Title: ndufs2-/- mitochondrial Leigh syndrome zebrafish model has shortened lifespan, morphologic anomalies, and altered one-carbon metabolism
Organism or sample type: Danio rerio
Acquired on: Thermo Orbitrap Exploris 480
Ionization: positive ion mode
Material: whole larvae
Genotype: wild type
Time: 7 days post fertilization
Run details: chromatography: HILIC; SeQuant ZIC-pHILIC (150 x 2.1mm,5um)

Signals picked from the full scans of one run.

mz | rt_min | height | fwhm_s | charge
651.535 | 1.14 | 1.5e6 | 20 | 1
496.340 | 1.22 | 1.0e8 | 7 | -
524.372 | 1.22 | 6.8e7 | 10 | 1
520.333 | 1.22 | 4.0e6 | 19 | 1
534.346 | 1.22 | 2.2e6 | 23 | 1
742.595 | 1.22 | 1.6e6 | 23 | -
806.570 | 1.29 | 6.2e7 | 9 | -
388.255 | 1.29 | 8.2e6 | 14 | 1
432.281 | 1.29 | 7.0e6 | 16 | 1
590.382 | 1.29 | 5.6e6 | 27 | 1
476.307 | 1.29 | 5.2e6 | 17 | -
327.202 | 1.29 | 3.0e6 | 13 | 1
538.387 | 1.29 | 1.9e6 | 30 | 1
371.228 | 1.29 | 1.6e6 | 13 | 1
524.372 | 1.31 | 9.3e7 | 27 | 1
568.340 | 1.31 | 2.7e7 | 30 | 1
522.356 | 1.31 | 1.9e7 | 33 | 1
344.228 | 1.31 | 8.8e6 | 11 | 1
552.403 | 1.31 | 5.9e6 | 27 | 1
400.343 | 1.31 | 3.6e6 | 30 | 1
1019.705 | 1.31 | 2.9e6 | 17 | 1
542.325 | 1.31 | 2.5e6 | 32 | 1
550.387 | 1.31 | 2.4e6 | 32 | 1
518.322 | 1.31 | 2.3e6 | 26 | -
203.139 | 1.31 | 2.1e6 | 13 | -
570.356 | 1.31 | 2.0e6 | 27 | 1
494.361 | 1.31 | 1.8e6 | 30 | 1
534.296 | 1.31 | 1.6e6 | 19 | -
300.202 | 1.36 | 5.8e6 | 12 | 1
283.176 | 1.36 | 4.4e6 | 12 | 1
331.260 | 1.38 | 2.7e6 | 19 | 1
192.160 | 1.41 | 1.6e7 | 4 | -
239.149 | 1.41 | 9.2e6 | 10 | 1
189.124 | 1.41 | 3.8e6 | 11 | 1
256.176 | 1.41 | 2.8e6 | 10 | 1
496.331 | 1.41 | 2.1e6 | 11 | -
195.123 | 1.41 | 2.0e6 | 9 | -
467.333 | 1.43 | 2.6e6 | 31 | -
483.328 | 1.45 | 2.3e7 | 13 | -
520.340 | 1.45 | 5.8e6 | 30 | 1
114.092 | 1.45 | 4.2e6 | 7 | -
112.112 | 1.45 | 2.9e6 | 66 | -
528.309 | 1.45 | 2.4e6 | 32 | 1
510.356 | 1.48 | 1.3e7 | 33 | 1
782.571 | 1.48 | 7.4e6 | 17 | -
991.674 | 1.48 | 4.5e6 | 17 | 1
788.618 | 1.48 | 3.8e6 | 17 | -
977.658 | 1.48 | 3.1e6 | 17 | 1
963.643 | 1.48 | 2.9e6 | 20 | 1
480.346 | 1.48 | 2.9e6 | 30 | 1
496.340 | 1.50 | 3.1e8 | 29 | 1
454.294 | 1.50 | 2.8e7 | 7 | 1
526.294 | 1.50 | 1.8e7 | 31 | 1
195.123 | 1.50 | 1.1e7 | 7 | 1
466.330 | 1.50 | 9.6e6 | 30 | -
399.327 | 1.50 | 7.1e6 | 7 | -
193.163 | 1.50 | 5.9e6 | 16 | -
464.314 | 1.50 | 5.4e6 | 29 | 1
452.314 | 1.50 | 1.8e6 | 24 | -
181.026 | 1.53 | 3.6e6 | 7 | -
174.149 | 1.55 | 3.8e6 | 16 | 1
192.160 | 1.57 | 6.2e7 | 13 | -
760.586 | 1.57 | 4.7e7 | 13 | -
806.571 | 1.57 | 3.3e7 | 11 | -
525.375 | 1.57 | 2.0e7 | 13 | -
508.340 | 1.57 | 2.7e6 | 30 | -
1028.649 | 1.57 | 1.8e6 | 17 | 1
482.325 | 1.60 | 1.1e8 | 34 | 1
438.299 | 1.60 | 2.9e7 | 27 | 1
498.347 | 1.60 | 9.3e6 | 29 | -
1082.650 | 1.60 | 3.9e6 | 16 | 1
494.325 | 1.60 | 3.6e6 | 27 | 1
1014.633 | 1.60 | 3.5e6 | 20 | 1
496.331 | 1.60 | 2.5e6 | 10 | 1
656.399 | 1.60 | 2.1e6 | 17 | 1
496.352 | 1.60 | 2.1e6 | 26 | 1
344.255 | 1.62 | 7.6e6 | 11 | 1
331.206 | 1.62 | 2.9e6 | 10 | 1
151.097 | 1.67 | 2.1e6 | 7 | -
343.296 | 1.67 | 1.6e6 | 19 | 1
245.186 | 1.69 | 1.2e7 | 6 | -
480.309 | 1.69 | 7.4e6 | 33 | 1
468.309 | 1.69 | 6.4e6 | 23 | 1
226.181 | 1.69 | 3.1e6 | 6 | -
316.224 | 1.69 | 2.7e6 | 6 | -
478.294 | 1.69 | 2.2e6 | 23 | 1
244.191 | 1.69 | 2.1e6 | 6 | -
279.171 | 1.69 | 2.1e6 | 6 | -
454.294 | 1.72 | 6.8e7 | 19 | 1
208.155 | 1.72 | 2.5e7 | 7 | 1
231.171 | 1.72 | 9.4e6 | 9 | -
313.274 | 1.72 | 5.5e6 | 17 | 1
89.071 | 1.72 | 3.4e6 | 6 | -
206.139 | 1.72 | 3.2e6 | 7 | -
935.611 | 1.72 | 2.2e6 | 20 | 1
302.208 | 1.72 | 2.1e6 | 6 | -
440.314 | 1.72 | 1.9e6 | 13 | 1
332.219 | 1.72 | 1.7e6 | 4 | -
124.087 | 1.72 | 1.6e6 | 6 | -
550.342 | 1.74 | 4.5e7 | 20 | 1
417.337 | 1.74 | 4.2e7 | 20 | 1
399.327 | 1.74 | 1.3e7 | 16 | 1
470.385 | 1.74 | 1.3e7 | 20 | 1
341.306 | 1.74 | 9.2e6 | 36 | 1
570.284 | 1.74 | 8.0e6 | 16 | 1
247.167 | 1.74 | 2.9e6 | 10 | 1
986.602 | 1.74 | 2.5e6 | 16 | -
436.283 | 1.74 | 2.3e6 | 13 | 1
123.056 | 1.74 | 1.8e6 | 7 | -
435.348 | 1.74 | 1.5e6 | 20 | -
526.315 | 1.76 | 2.8e7 | 17 | 1
836.545 | 1.76 | 3.4e6 | 16 | 1
498.284 | 1.76 | 2.7e6 | 16 | 1
497.344 | 1.88 | 2.1e7 | 7 | -
788.618 | 1.91 | 2.5e6 | 9 | -
818.640 | 1.91 | 1.5e6 | 43 | 1
786.602 | 2.03 | 1.6e6 | 17 | -
497.344 | 2.12 | 1.0e7 | 14 | -
171.149 | 2.12 | 2.3e6 | 203 | -
170.129 | 2.27 | 3.8e6 | 30 | -
806.571 | 2.34 | 2.0e7 | 23 | -
497.344 | 2.34 | 1.0e7 | 11 | -
114.066 | 2.46 | 2.2e6 | 140 | -
788.618 | 2.58 | 2.6e6 | 36 | -
497.344 | 2.60 | 7.2e6 | 7 | -
118.123 | 2.62 | 1.5e6 | 96 | -
212.096 | 2.65 | 5.4e6 | 33 | -
170.129 | 2.65 | 4.4e6 | 24 | -
806.571 | 2.74 | 1.5e7 | 6 | -
524.372 | 2.77 | 9.2e6 | 57 | -
497.344 | 2.77 | 6.1e6 | 13 | -
788.618 | 2.77 | 2.3e6 | 26 | -
118.086 | 2.79 | 2.7e6 | 183 | -
171.113 | 2.84 | 1.5e6 | 104 | -
134.081 | 2.89 | 2.4e6 | 13 | -
112.112 | 2.96 | 2.6e6 | 107 | 1
210.134 | 3.06 | 2.5e6 | 109 | -
180.088 | 3.06 | 1.6e6 | 56 | -
806.571 | 3.32 | 1.8e7 | 30 | -
483.328 | 3.32 | 4.9e6 | 33 | -
497.344 | 3.32 | 3.4e6 | 27 | -
170.129 | 3.34 | 6.2e6 | 42 | -
782.571 | 3.34 | 4.1e6 | 113 | -
788.618 | 3.34 | 3.3e6 | 22 | -
786.602 | 3.34 | 2.4e6 | 66 | -
788.618 | 3.53 | 3.0e6 | 7 | -
786.602 | 3.53 | 2.0e6 | 11 | -
84.510 | 3.53 | 1.5e6 | 53 | -
170.129 | 3.56 | 7.1e6 | 19 | -
212.096 | 3.56 | 6.6e6 | 64 | -
786.602 | 3.63 | 2.1e6 | 10 | -
786.602 | 3.79 | 1.6e6 | 20 | -
246.170 | 3.84 | 4.1e6 | 90 | -
122.081 | 3.87 | 1.9e6 | 60 | -
170.129 | 4.03 | 6.3e6 | 11 | -
150.113 | 4.13 | 1.6e6 | 10 | 1
268.105 | 4.32 | 5.2e6 | 21 | 1
134.118 | 4.32 | 3.2e6 | 29 | -
130.159 | 4.44 | 4.1e6 | 14 | -
170.129 | 4.49 | 9.9e6 | 13 | -
247.167 | 4.49 | 1.5e6 | 120 | -
114.066 | 4.51 | 2.0e6 | 29 | -
170.129 | 4.58 | 1.0e7 | 6 | -
232.155 | 4.65 | 5.5e6 | 16 | 1
296.100 | 4.68 | 2.6e7 | 6 | -
130.159 | 4.68 | 8.6e6 | 14 | 1
170.129 | 4.70 | 1.3e7 | 16 | 1
194.068 | 4.70 | 3.6e6 | 6 | -
218.068 | 4.70 | 2.6e6 | 6 | -
275.161 | 4.70 | 2.0e6 | 7 | -
279.092 | 4.73 | 5.0e6 | 6 | -
166.073 | 4.73 | 4.9e6 | 14 | 1
137.046 | 4.73 | 3.3e6 | 4 | -
194.068 | 4.75 | 6.8e6 | 4 | -
354.153 | 4.77 | 1.4e6 | 16 | 1
278.089 | 4.80 | 5.3e7 | 10 | 1
137.046 | 4.80 | 2.8e7 | 4 | 1
334.055 | 4.80 | 1.5e7 | 11 | 1
237.082 | 4.80 | 1.2e7 | 14 | 1
138.055 | 4.80 | 3.7e6 | 11 | 1
196.108 | 4.80 | 1.5e6 | 14 | 1
236.078 | 4.82 | 1.3e8 | 17 | 1
296.099 | 4.82 | 7.4e7 | 16 | 1
318.081 | 4.82 | 2.4e7 | 20 | 1
238.094 | 4.82 | 2.0e7 | 6 | 1
194.068 | 4.82 | 6.8e6 | 9 | 1
613.173 | 4.82 | 5.1e6 | 17 | 1
208.083 | 4.82 | 4.6e6 | 14 | 1
218.068 | 4.82 | 4.6e6 | 11 | 1
591.192 | 4.82 | 4.5e6 | 13 | 1
260.076 | 4.82 | 2.6e6 | 4 | -
275.161 | 4.82 | 2.5e6 | 10 | 1
237.075 | 4.82 | 2.4e6 | 17 | 1
297.097 | 4.84 | 1.5e6 | 10 | 1
137.046 | 4.87 | 5.7e7 | 4 | 1
334.055 | 4.87 | 1.3e7 | 10 | 1
195.099 | 4.87 | 2.4e6 | 12 | 1
122.081 | 4.87 | 1.7e6 | 57 | -
137.046 | 4.92 | 5.3e7 | 4 | 1
159.028 | 4.92 | 4.5e6 | 13 | 1
175.002 | 4.92 | 4.2e6 | 14 | 1
192.088 | 4.92 | 1.8e6 | 9 | 1
220.083 | 4.92 | 1.7e6 | 14 | 1
238.094 | 4.94 | 5.3e7 | 9 | 1
130.159 | 4.94 | 2.5e6 | 17 | -
137.046 | 4.97 | 4.1e7 | 6 | -
260.076 | 4.97 | 1.1e7 | 10 | 1
276.050 | 4.97 | 5.2e6 | 13 | 1
218.139 | 4.99 | 3.4e7 | 10 | 1
241.155 | 4.99 | 6.4e6 | 6 | -
218.139 | 5.04 | 3.8e7 | 12 | 1
219.143 | 5.04 | 4.1e6 | 13 | 1
118.086 | 5.06 | 2.7e6 | 10 | -
132.102 | 5.06 | 2.7e6 | 7 | 1
171.149 | 5.06 | 1.6e6 | 40 | -
241.155 | 5.11 | 1.8e7 | 13 | 1
146.118 | 5.11 | 2.4e6 | 7 | -
294.084 | 5.11 | 1.9e6 | 13 | 1
118.086 | 5.13 | 3.0e6 | 14 | -
242.158 | 5.13 | 2.5e6 | 14 | 1
229.155 | 5.16 | 1.2e7 | 13 | 1
230.158 | 5.16 | 1.5e6 | 13 | 1
144.102 | 5.18 | 2.7e6 | 4 | -
144.102 | 5.25 | 5.9e6 | 6 | 1
146.118 | 5.25 | 5.7e6 | 9 | -
236.078 | 5.28 | 5.0e7 | 14 | 1
194.068 | 5.28 | 5.5e6 | 7 | 1
146.118 | 5.35 | 7.8e6 | 4 | -
160.097 | 5.35 | 1.9e6 | 4 | -
285.145 | 5.37 | 7.7e6 | 11 | 1
261.145 | 5.39 | 9.0e6 | 10 | 1
160.097 | 5.42 | 4.8e6 | 6 | 1
150.078 | 5.42 | 2.5e6 | 10 | 1
176.140 | 5.42 | 1.8e6 | 10 | -
166.086 | 5.44 | 2.2e7 | 6 | 1
118.086 | 5.47 | 6.7e7 | 4 | 1
146.118 | 5.47 | 8.9e6 | 21 | 1
156.042 | 5.47 | 2.5e6 | 4 | -
165.051 | 5.47 | 1.8e6 | 33 | -
118.086 | 5.49 | 1.3e8 | 6 | 1
166.087 | 5.51 | 4.5e7 | 10 | 1
140.068 | 5.51 | 6.3e6 | 4 | -
167.090 | 5.51 | 4.5e6 | 9 | 1
118.086 | 5.54 | 3.0e8 | 6 | 1
204.123 | 5.54 | 1.6e7 | 4 | -
273.122 | 5.54 | 3.2e6 | 13 | -
176.140 | 5.56 | 3.3e7 | 16 | 1
257.148 | 5.56 | 1.3e7 | 14 | 1
132.102 | 5.56 | 7.8e6 | 4 | -
118.086 | 5.59 | 4.6e8 | 7 | 1
156.042 | 5.59 | 1.3e7 | 9 | 1
140.068 | 5.59 | 1.2e7 | 10 | 1
86.097 | 5.59 | 2.3e6 | 6 | -
137.046 | 5.59 | 1.7e6 | 13 | 1
118.086 | 5.61 | 4.1e8 | 6 | 1
235.166 | 5.61 | 3.9e7 | 7 | 1
321.203 | 5.61 | 2.6e6 | 9 | 1
204.123 | 5.63 | 3.8e7 | 9 | 1
119.090 | 5.63 | 2.3e7 | 7 | 1
132.102 | 5.63 | 1.9e7 | 7 | 1
86.097 | 5.63 | 3.4e6 | 9 | 1
118.086 | 5.66 | 3.6e8 | 7 | 1
212.103 | 5.66 | 8.5e6 | 9 | 1
118.086 | 5.71 | 2.0e8 | 4 | 1
132.102 | 5.71 | 1.1e7 | 10 | -
220.118 | 5.71 | 5.9e6 | 9 | 1
183.062 | 5.73 | 2.0e6 | 19 | -
118.086 | 5.75 | 1.2e8 | 6 | 1
119.090 | 5.75 | 7.0e6 | 10 | -
165.051 | 5.75 | 2.7e6 | 17 | -
176.140 | 5.78 | 1.8e7 | 14 | -
118.086 | 5.82 | 8.2e7 | 13 | -
132.102 | 5.82 | 8.2e6 | 7 | -
146.118 | 5.82 | 1.8e6 | 26 | -
114.066 | 5.85 | 2.0e6 | 10 | -
122.081 | 5.85 | 1.8e6 | 33 | -
132.102 | 5.87 | 7.4e6 | 9 | -
152.057 | 5.87 | 3.8e6 | 4 | -
205.119 | 5.90 | 1.6e6 | 10 | 1
190.013 | 5.90 | 1.6e6 | 4 | -
174.039 | 5.92 | 4.5e6 | 4 | -
141.066 | 5.92 | 1.6e6 | 7 | 1
152.057 | 5.94 | 4.1e7 | 9 | 1
182.068 | 5.94 | 1.6e6 | 11 | 1
204.135 | 5.99 | 5.5e6 | 4 | -
152.057 | 6.01 | 8.5e7 | 10 | 1
174.039 | 6.01 | 1.4e7 | 11 | 1
627.188 | 6.01 | 1.0e7 | 9 | 1
325.089 | 6.01 | 5.2e6 | 10 | 1
150.059 | 6.01 | 2.6e6 | 4 | -
303.107 | 6.01 | 2.3e6 | 9 | 1
196.021 | 6.01 | 1.7e6 | 16 | 1
153.054 | 6.01 | 1.5e6 | 10 | 1
211.995 | 6.01 | 1.5e6 | 13 | 1
190.013 | 6.04 | 8.5e6 | 13 | 1
275.161 | 6.04 | 4.5e6 | 6 | 1
188.071 | 6.04 | 4.1e6 | 13 | 1
210.110 | 6.04 | 1.9e6 | 16 | 1
205.098 | 6.06 | 4.1e6 | 13 | 1
114.066 | 6.06 | 1.9e6 | 13 | -
150.059 | 6.09 | 1.2e7 | 6 | 1
205.101 | 6.09 | 2.6e6 | 10 | 1
148.097 | 6.11 | 3.6e6 | 9 | 1
183.062 | 6.11 | 2.8e6 | 21 | -
133.032 | 6.11 | 1.7e6 | 9 | 1
118.123 | 6.13 | 2.1e6 | 19 | 1
204.135 | 6.16 | 8.1e7 | 7 | 1
150.059 | 6.16 | 1.1e7 | 6 | 1
104.071 | 6.16 | 2.6e6 | 6 | 1
238.094 | 6.16 | 2.5e6 | 4 | -
152.057 | 6.18 | 1.3e7 | 6 | -
118.087 | 6.18 | 6.4e6 | 11 | -
204.135 | 6.23 | 3.9e7 | 6 | -
152.057 | 6.23 | 8.4e6 | 7 | -
238.094 | 6.23 | 5.2e6 | 7 | 1
156.077 | 6.25 | 2.2e6 | 4 | -
262.091 | 6.25 | 1.8e6 | 6 | -
170.129 | 6.28 | 3.6e6 | 29 | 1
110.071 | 6.28 | 2.5e6 | 4 | -
212.095 | 6.28 | 1.7e6 | 42 | -
198.088 | 6.30 | 3.9e8 | 4 | 1
199.085 | 6.30 | 6.4e6 | 9 | -
278.065 | 6.30 | 2.5e6 | 10 | 1
256.141 | 6.33 | 4.4e6 | 7 | -
165.051 | 6.33 | 4.3e6 | 17 | 1
205.101 | 6.33 | 4.1e6 | 10 | 1
242.052 | 6.33 | 2.7e6 | 9 | -
240.110 | 6.35 | 4.6e6 | 13 | 1
155.082 | 6.35 | 4.1e6 | 10 | 1
116.071 | 6.37 | 1.4e7 | 4 | -
110.071 | 6.37 | 7.7e6 | 11 | -
180.077 | 6.37 | 3.8e6 | 7 | -
176.128 | 6.37 | 2.0e6 | 9 | -
219.134 | 6.40 | 1.5e7 | 11 | 1
198.088 | 6.42 | 8.1e8 | 13 | 1
199.091 | 6.42 | 6.5e7 | 7 | 1
220.070 | 6.42 | 3.4e7 | 10 | 1
116.071 | 6.42 | 2.8e7 | 6 | 1
118.086 | 6.42 | 1.2e7 | 7 | 1
171.149 | 6.42 | 1.6e6 | 26 | -
156.077 | 6.45 | 1.5e7 | 6 | 1
199.085 | 6.45 | 8.3e6 | 11 | 1
439.119 | 6.45 | 2.6e6 | 16 | 1
417.138 | 6.45 | 2.5e6 | 16 | 1
170.093 | 6.45 | 2.2e6 | 6 | -
461.114 | 6.45 | 2.1e6 | 20 | 1
114.066 | 6.45 | 1.9e6 | 30 | -
122.081 | 6.45 | 1.8e6 | 14 | -
658.181 | 6.45 | 1.6e6 | 14 | -
236.044 | 6.47 | 2.4e7 | 17 | 1
180.077 | 6.47 | 5.4e6 | 10 | 1
417.150 | 6.47 | 3.0e6 | 17 | 1
258.026 | 6.47 | 2.5e6 | 19 | -
198.093 | 6.47 | 2.1e6 | 9 | -
198.092 | 6.47 | 1.9e6 | 10 | -
477.088 | 6.47 | 1.9e6 | 21 | 1
110.071 | 6.49 | 8.5e6 | 9 | 1
215.139 | 6.49 | 6.6e6 | 11 | 1
152.082 | 6.49 | 6.3e6 | 14 | 1
256.141 | 6.49 | 6.3e6 | 11 | 1
242.052 | 6.49 | 3.2e6 | 11 | -
439.132 | 6.49 | 1.7e6 | 19 | 1
198.088 | 6.52 | 7.6e8 | 11 | 1
199.091 | 6.52 | 6.7e7 | 17 | 1
156.077 | 6.52 | 1.6e7 | 13 | 1
116.071 | 6.52 | 1.4e7 | 6 | -
118.086 | 6.52 | 9.3e6 | 11 | -
170.093 | 6.52 | 3.5e6 | 7 | 1
203.139 | 6.54 | 1.5e7 | 4 | 1
241.155 | 6.54 | 1.4e7 | 10 | 1
174.149 | 6.54 | 8.3e6 | 4 | 1
303.156 | 6.54 | 7.9e6 | 6 | 1
198.088 | 6.56 | 3.5e8 | 7 | 1
152.082 | 6.56 | 3.5e6 | 10 | -
190.144 | 6.59 | 1.1e7 | 4 | 1
160.133 | 6.59 | 5.1e6 | 7 | 1
118.123 | 6.59 | 4.9e6 | 4 | 1
116.071 | 6.59 | 4.3e6 | 10 | -
259.129 | 6.59 | 2.2e6 | 9 | 1
203.139 | 6.61 | 1.6e7 | 7 | 1
162.113 | 6.61 | 3.1e6 | 4 | -
134.118 | 6.61 | 2.1e6 | 9 | -
229.155 | 6.64 | 6.3e6 | 10 | 1
165.051 | 6.64 | 4.2e6 | 9 | -
170.129 | 6.64 | 3.1e6 | 6 | 1
231.171 | 6.64 | 2.3e6 | 9 | 1
190.144 | 6.66 | 2.1e7 | 9 | 1
163.116 | 6.66 | 2.8e6 | 4 | -
178.119 | 6.68 | 2.7e6 | 10 | 1
146.118 | 6.68 | 1.8e6 | 10 | -
122.081 | 6.68 | 1.6e6 | 11 | -
162.113 | 6.71 | 1.7e8 | 6 | 1
183.062 | 6.71 | 3.8e6 | 26 | 1
181.029 | 6.71 | 2.1e6 | 13 | -
165.051 | 6.73 | 4.7e6 | 16 | 1
114.066 | 6.73 | 1.7e6 | 11 | -
162.113 | 6.75 | 2.4e8 | 7 | 1
160.133 | 6.75 | 3.2e7 | 4 | 1
162.113 | 6.78 | 2.3e8 | 4 | 1
146.118 | 6.78 | 5.1e7 | 4 | 1
